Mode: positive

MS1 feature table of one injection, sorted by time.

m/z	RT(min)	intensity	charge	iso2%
171.987	11.31	6.1e0	-	-
639.189	11.31	2.1e1	-	-
100.507	11.32	3.3e1	-	-
535.190	11.32	1.9e1	-	-
597.291	11.32	1.5e1	-	-
130.012	11.32	1.1e1	-	-
112.958	11.32	9.1e0	-	-
637.194	11.33	5.8e1	-	-
775.419	11.33	1.0e1	-	-
113.013	11.34	1.8e1	-	-
269.172	11.35	8.1e0	-	-
571.232	11.36	1.0e1	-	-
115.964	11.37	3.1e1	-	-
141.962	11.37	5.1e1	-	-
532.338	11.37	3.8e1	-	-
186.959	11.37	3.6e1	-	-
560.369	11.37	2.4e1	-	-
243.208	11.37	1.5e1	-	-
544.270	11.37	1.5e1	-	-
101.507	11.37	6.1e0	-	-
335.260	11.38	4.1e1	-	-
184.985	11.38	2.5e1	-	-
101.070	11.38	1.4e1	-	-
499.310	11.38	6.6e0	-	-
355.283	11.39	2.4e1	-	-
223.977	11.39	6.1e0	-	-
100.012	11.40	1.0e1	-	-
101.006	11.40	6.1e0	-	-
337.272	11.41	3.8e1	-	-
732.294	11.41	6.2e0	-	-
130.006	11.42	1.7e1	-	-
482.318	11.43	2.5e1	-	-
113.017	11.43	1.6e1	-	-
182.970	11.44	2.1e1	-	-
112.964	11.44	8.4e0	-	-
144.988	11.47	9.1e0	-	-
137.962	11.47	7.5e0	-	-
143.962	11.48	2.4e1	-	-
471.244	11.48	1.5e1	-	-
505.246	11.50	2.5e1	-	-
259.205	11.50	2.2e1	-	-
983.534	11.50	1.0e1	-	-
508.269	11.50	1.0e1	-	-
130.969	11.51	2.0e1	-	-
101.067	11.52	1.0e1	-	-
101.502	11.52	7.1e0	-	-
288.626	11.53	2.1e1	-	-
507.268	11.54	4.0e1	-	-
412.205	11.54	3.5e1	-	-
184.983	11.54	2.5e1	-	-
452.243	11.55	5.8e1	-	-
542.307	11.55	3.3e1	-	-
140.960	11.55	1.0e1	-	-
186.958	11.57	2.9e1	-	-
278.620	11.57	7.1e0	-	-
100.957	11.57	6.1e0	-	-
143.958	11.58	2.7e1	-	-
144.968	11.58	7.1e0	-	-
288.136	11.58	6.1e0	-	-
141.958	11.59	4.1e1	-	-
158.005	11.59	2.6e1	-	-
596.301	11.59	2.1e1	-	-
572.241	11.59	6.8e0	-	-
635.194	11.60	4.8e1	-	-
125.961	11.60	6.1e0	-	-
633.190	11.61	3.3e1	-	-
154.994	11.61	1.9e1	-	-
561.248	11.61	1.6e1	-	-
580.278	11.62	3.9e1	-	-
571.221	11.62	1.9e1	-	-
539.275	11.62	1.3e1	-	-
568.227	11.63	3.7e1	-	-
100.506	11.63	3.4e1	-	-
309.030	11.63	1.5e1	-	-
117.958	11.63	1.1e1	-	-
140.950	11.63	7.6e0	-	-
431.212	11.63	7.1e0	-	-
139.991	11.64	3.6e1	-	-
112.962	11.66	8.1e0	-	-
100.012	11.68	8.1e0	-	-
138.983	11.69	7.1e0	-	-
111.978	11.70	1.2e1	-	-
182.966	11.70	2.8e1	-	-
115.962	11.71	2.8e1	-	-
130.970	11.71	1.5e1	-	-
128.951	11.72	2.4e1	-	-
619.287	11.72	2.3e1	-	-
141.961	11.74	5.2e1	-	-
111.520	11.74	3.5e1	-	-
115.966	11.74	2.1e1	-	-
653.223	11.74	1.7e1	-	-
333.147	11.74	9.1e0	-	-
100.006	11.74	6.1e0	-	-
117.962	11.75	1.4e1	-	-
145.947	11.75	1.4e1	-	-
112.955	11.75	9.3e0	-	-
112.516	11.76	2.4e1	-	-
113.013	11.76	2.1e1	-	-
258.891	11.76	7.5e0	-	-
113.964	11.77	5.6e1	-	-
337.139	11.77	6.1e0	-	-
281.237	11.77	5.5e0	-	-
139.987	11.78	3.8e1	-	-
184.986	11.78	3.7e1	-	-
111.979	11.78	1.2e1	-	-
137.965	11.78	8.4e0	-	-
353.172	11.79	8.4e0	-	-
113.964	11.80	4.7e1	-	-
130.966	11.80	1.9e1	-	-
163.999	11.81	5.6e0	-	-
454.276	11.81	1.3e1	-	-
478.281	11.81	9.1e0	-	-
1103.029	11.81	5.8e0	-	-
145.952	11.82	1.1e1	-	-
125.962	11.82	8.1e0	-	-
140.993	11.83	2.6e1	-	-
157.999	11.83	2.0e1	-	-
154.958	11.83	7.9e0	-	-
101.006	11.84	1.0e1	-	-
154.997	11.85	1.3e1	-	-
332.319	11.85	6.1e0	-	-
101.959	11.85	5.1e0	-	-
792.557	11.86	1.8e1	-	-
223.995	11.86	1.1e1	-	-
115.962	11.86	2.3e1	-	-
110.518	11.86	5.1e0	-	-
110.017	11.87	3.5e1	-	-
101.505	11.87	6.1e0	-	-
117.953	11.88	1.3e1	-	-
137.960	11.89	1.0e1	-	-
159.969	11.89	1.0e1	-	-
130.007	11.91	1.1e1	-	-
469.125	11.91	7.0e0	-	-
115.967	11.92	2.1e1	-	-
158.004	11.92	2.1e1	-	-
507.257	11.92	2.0e1	-	-
709.462	11.92	1.2e1	-	-
101.070	11.92	1.3e1	-	-
313.901	11.92	9.1e0	-	-
186.964	11.93	3.3e1	-	-
660.468	11.93	2.1e1	-	-
111.981	11.94	1.1e1	-	-
102.028	11.94	7.0e0	-	-
110.514	11.94	6.1e0	-	-
130.010	11.95	1.2e1	-	-
455.217	11.95	1.0e1	-	-
621.406	11.95	9.1e0	-	-
156.993	11.95	8.2e0	-	-
433.231	11.96	4.2e1	-	-
617.451	11.96	1.4e1	-	-
165.981	11.96	1.2e1	-	-
434.229	11.96	1.1e1	-	-
102.091	11.96	7.1e0	-	-
241.884	11.97	1.7e1	-	-
661.494	11.97	1.1e1	-	-
140.951	11.97	7.1e0	-	-
125.963	11.97	6.1e0	-	-
158.960	11.98	5.2e1	-	-
100.010	11.98	1.2e1	-	-
114.012	11.98	7.1e0	-	-
572.430	11.99	5.1e1	-	-
143.959	11.99	3.5e1	-	-
184.984	11.99	3.5e1	-	-
223.995	12.00	8.1e0	-	-
115.965	12.03	2.3e1	-	-
511.374	12.03	2.0e1	-	-
144.982	12.03	8.1e0	-	-
415.299	12.04	1.7e1	-	-
503.352	12.04	7.1e0	-	-
468.384	12.05	5.7e1	-	-
158.964	12.05	5.1e1	-	-
467.349	12.05	3.7e1	-	-
322.298	12.05	2.7e1	-	-
469.378	12.05	2.1e1	-	-
314.230	12.05	1.0e1	-	-
101.504	12.05	8.1e0	-	-
498.390	12.06	2.9e1	-	-
441.359	12.07	3.5e1	-	-
313.238	12.08	5.2e1	-	-
113.516	12.08	6.1e0	-	-
141.962	12.08	4.5e1	-	-
367.325	12.08	2.4e1	-	-
352.305	12.09	3.0e1	-	-
417.252	12.09	1.4e1	-	-
137.961	12.09	9.1e0	-	-
437.332	12.09	8.1e0	-	-
143.962	12.10	3.1e1	-	-
145.960	12.10	1.6e1	-	-
353.315	12.10	6.3e0	-	-
184.983	12.11	3.6e1	-	-
114.016	12.11	1.0e1	-	-
117.955	12.12	9.7e0	-	-
184.989	12.13	3.3e1	-	-
528.413	12.13	1.3e1	-	-
117.960	12.13	1.0e1	-	-
128.952	12.14	2.5e1	-	-
100.008	12.14	1.1e1	-	-
349.298	12.14	2.2e1	-	-
327.242	12.14	1.3e1	-	-
154.998	12.15	8.1e0	-	-
